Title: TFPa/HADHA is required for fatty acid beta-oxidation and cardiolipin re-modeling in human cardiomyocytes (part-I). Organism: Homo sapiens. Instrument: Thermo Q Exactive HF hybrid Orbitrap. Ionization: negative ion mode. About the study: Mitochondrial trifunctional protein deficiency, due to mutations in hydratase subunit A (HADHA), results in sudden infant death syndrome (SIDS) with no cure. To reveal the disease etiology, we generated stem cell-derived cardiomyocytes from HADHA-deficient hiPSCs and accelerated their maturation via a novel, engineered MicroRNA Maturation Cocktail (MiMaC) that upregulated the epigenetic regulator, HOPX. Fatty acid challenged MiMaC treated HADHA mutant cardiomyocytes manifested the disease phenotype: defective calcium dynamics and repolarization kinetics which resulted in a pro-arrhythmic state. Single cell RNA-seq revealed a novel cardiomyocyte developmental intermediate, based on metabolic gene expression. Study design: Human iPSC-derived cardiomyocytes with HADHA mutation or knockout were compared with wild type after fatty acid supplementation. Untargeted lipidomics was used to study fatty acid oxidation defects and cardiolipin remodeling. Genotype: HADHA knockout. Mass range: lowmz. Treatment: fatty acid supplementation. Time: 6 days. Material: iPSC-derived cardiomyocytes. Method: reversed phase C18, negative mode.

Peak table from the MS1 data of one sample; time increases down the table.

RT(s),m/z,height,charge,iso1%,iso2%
674,256.9593,1.2e5,-,-,-
674,465.3262,2.7e5,-,-,-
674,339.2327,2.6e5,-,-,-
674,365.2673,2.3e5,-,-,-
674,391.2587,1.9e5,-,-,-
674,269.2124,1.9e5,-,-,-
674,118.9683,1.7e5,-,-,-
674,347.1710,1.6e5,-,-,-
674,171.0664,1.5e5,-,-,-
674,241.1078,1.5e5,-,-,-
674,369.1591,1.4e5,-,-,-
674,107.0238,1.3e5,-,-,-
675,142.0399,1.8e5,-,-,-
675,208.3533,1.4e5,-,-,-
676,212.0579,3.6e5,-,-,-
676,212.0934,2.7e5,-,-,-
676,158.9383,2.1e5,-,-,-
676,329.1912,1.3e5,-,-,-
677,212.0206,6.9e5,-,-,-
677,166.9929,1.5e5,-,-,-
677,115.0752,1.3e5,-,-,-
677,263.9500,1.2e5,-,-,-
678,212.0589,3.2e5,-,-,-
678,212.9263,2.5e5,-,-,-
678,211.2278,2.4e5,-,-,-
679,116.9273,1.0e6,-,-,-
679,106.0398,3.6e5,-,-,-
679,114.9350,2.3e5,-,-,-
679,348.9664,1.2e5,-,-,-
680,211.2299,1.2e5,-,-,-
680,394.2632,5.5e5,-,-,-
680,118.0398,3.7e5,-,-,-
680,208.3504,1.4e5,-,-,-
681,156.9800,6.5e5,-,-,-
681,160.9729,3.4e5,-,-,-
682,140.9852,1.5e5,-,-,-
682,101.9325,1.0e6,1,9,-
682,220.0197,1.9e5,-,-,-
682,216.9335,1.7e5,-,-,-
682,212.0966,1.4e5,-,-,-
682,370.2440,1.7e5,-,-,-
682,395.2655,1.3e5,-,-,-
682,118.0035,1.2e5,-,-,-
682,116.9333,1.2e5,-,-,-
683,117.9275,1.3e5,-,-,-
683,1001.8074,1.6e5,-,-,-
683,226.9626,1.4e5,-,-,-
684,369.2408,8.2e5,-,-,-
684,481.3310,1.9e5,-,-,-
684,469.2658,1.5e5,-,-,-
684,116.9273,9.7e5,-,-,-
684,102.9307,3.1e5,-,-,-
684,116.9197,3.1e5,-,-,-
684,705.5544,1.4e5,-,-,-
684,192.9578,1.4e5,-,-,-
684,141.0454,1.2e5,-,-,-
685,212.1288,6.5e5,-,-,-
685,212.9253,1.7e5,-,-,-
685,211.2288,1.7e5,-,-,-
685,282.2520,1.4e5,-,-,-
685,473.2820,1.4e5,-,-,-
687,212.0590,3.6e5,-,-,-
687,389.2912,1.6e5,-,-,-
687,212.1337,6.1e5,-,-,-
687,130.0399,3.1e5,-,-,-
687,212.0933,3.1e5,-,-,-
687,341.1277,1.5e5,-,-,-
687,208.3527,1.5e5,-,-,-
687,215.8985,1.4e5,-,-,-
688,178.0613,1.3e5,-,-,-
688,212.1009,1.4e5,-,-,-
689,212.0172,8.4e5,-,-,-
689,311.2956,1.4e5,-,-,-
689,403.3068,1.3e5,-,-,-
689,1115.8934,1.2e5,-,-,-
689,212.1310,8.1e5,-,-,-
689,212.0558,2.1e5,-,-,-
689,240.9784,1.3e5,-,-,-
690,185.9105,1.5e5,-,-,-
690,212.0651,9.5e5,-,-,-
691,134.0460,2.6e5,-,-,-
691,212.9272,1.7e5,-,-,-
691,215.8963,1.5e5,-,-,-
691,211.2264,1.5e5,-,-,-
692,132.0192,3.1e5,-,-,-
692,144.0267,1.8e5,-,-,-
692,578.4178,1.3e5,-,-,-
692,141.0470,1.4e5,-,-,-
693,212.0589,4.0e5,-,-,-
693,143.0200,1.8e5,-,-,-
693,180.9723,1.4e5,-,-,-
693,330.9636,3.0e5,-,-,-
693,277.0281,2.6e5,-,-,-
693,352.2130,1.5e5,-,-,-
693,361.1869,1.5e5,-,-,-
693,256.9592,1.3e5,-,-,-
693,123.0552,1.3e5,-,-,-
693,233.1544,1.2e5,-,-,-
694,291.0075,5.1e5,-,-,-
694,102.9555,3.5e5,-,-,-
